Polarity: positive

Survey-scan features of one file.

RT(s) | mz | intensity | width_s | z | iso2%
928 | 539.531 | 2.8e1 | 5 | - | -
928 | 314.269 | 1.0e1 | 4 | - | -
929 | 510.500 | 5.2e1 | 5 | - | -
929 | 660.648 | 3.0e1 | 5 | - | -
929 | 645.634 | 1.9e1 | 5 | - | -
929 | 380.337 | 1.6e1 | 3 | - | -
929 | 542.460 | 1.0e1 | 5 | - | -
929 | 158.988 | 9.2e0 | 3 | - | -
930 | 610.624 | 4.3e1 | 3 | - | -
930 | 650.658 | 3.7e1 | 8 | - | -
930 | 551.532 | 2.7e1 | 5 | - | -
930 | 704.692 | 2.1e1 | 5 | - | -
930 | 528.557 | 1.7e1 | 9 | - | -
930 | 228.204 | 1.6e1 | 4 | - | -
930 | 486.501 | 1.6e1 | 11 | - | -
930 | 642.609 | 3.6e1 | 9 | - | -
930 | 141.956 | 3.2e1 | 7 | - | -
930 | 138.980 | 2.9e1 | 11 | - | -
930 | 679.690 | 1.9e1 | 4 | - | -
930 | 547.517 | 1.9e1 | 4 | - | -
931 | 622.632 | 4.7e1 | 19 | - | -
931 | 596.613 | 4.6e1 | 7 | - | -
931 | 648.636 | 4.1e1 | 6 | - | -
931 | 568.581 | 4.1e1 | 6 | - | -
931 | 523.513 | 2.7e1 | 4 | - | -
931 | 649.659 | 2.4e1 | 4 | - | -
931 | 244.886 | 2.0e1 | 9 | - | -
931 | 530.475 | 1.6e1 | 8 | - | -
931 | 705.711 | 1.3e1 | 5 | - | -
931 | 625.532 | 7.3e0 | 3 | - | -
931 | 620.615 | 5.1e1 | 6 | - | -
931 | 632.603 | 4.7e1 | 7 | 1 | -
931 | 591.566 | 3.3e1 | 5 | - | -
931 | 525.528 | 2.7e1 | 3 | - | -
931 | 466.430 | 2.1e1 | 7 | - | -
931 | 601.559 | 1.6e1 | 5 | - | -
931 | 499.501 | 1.4e1 | 5 | - | -
931 | 687.658 | 1.2e1 | 4 | - | -
931 | 136.031 | 1.0e1 | 4 | - | -
932 | 688.667 | 3.0e1 | 7 | - | -
